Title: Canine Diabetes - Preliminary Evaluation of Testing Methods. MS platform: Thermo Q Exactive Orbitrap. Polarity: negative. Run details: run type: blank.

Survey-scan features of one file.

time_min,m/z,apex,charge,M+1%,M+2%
15.60,794.539,2.5e4,-,-,-
15.61,200.859,4.4e4,-,-,-
15.61,135.020,2.6e4,-,-,-
15.62,232.932,3.4e4,-,-,-
15.62,180.840,2.3e4,-,-,-
15.63,162.067,4.2e4,-,-,-
15.63,214.073,2.6e4,-,-,-
15.63,188.058,2.5e4,-,-,-
15.63,195.906,4.0e4,-,-,-
15.63,137.035,2.4e4,-,-,-
15.64,117.056,2.5e4,-,-,-
15.64,897.480,2.4e4,-,-,-
15.65,116.961,1.5e5,-,-,-
15.65,159.067,8.5e4,-,-,-
15.65,175.062,6.1e4,-,-,-
15.65,177.078,4.2e4,-,-,-
15.65,198.078,4.1e4,-,-,-
15.65,184.063,3.6e4,-,-,-
15.65,210.078,3.5e4,-,-,-
15.65,173.047,2.9e4,-,-,-
15.65,117.061,9.3e4,-,-,-
15.65,241.056,7.7e4,-,-,-
15.65,324.834,3.1e4,-,-,-
15.65,100.905,2.7e4,-,-,-
15.66,240.059,1.3e5,-,-,-
15.66,581.140,1.0e5,1,52,42
15.66,223.028,8.6e4,-,-,-
15.66,83.930,3.4e4,-,-,-
15.67,91.022,3.9e4,-,-,-
15.67,285.065,3.3e4,-,-,-
15.67,144.032,2.4e4,-,-,-
15.68,148.052,1.5e5,-,-,-
15.68,134.036,1.5e5,-,-,-
15.68,124.052,1.3e5,-,-,-
15.68,91.030,1.0e5,-,-,-
15.68,159.067,9.5e4,-,-,-
15.68,171.067,9.0e4,-,-,-
15.68,108.020,8.9e4,-,-,-
15.68,147.067,8.7e4,-,-,-
15.68,123.056,8.0e4,-,-,-
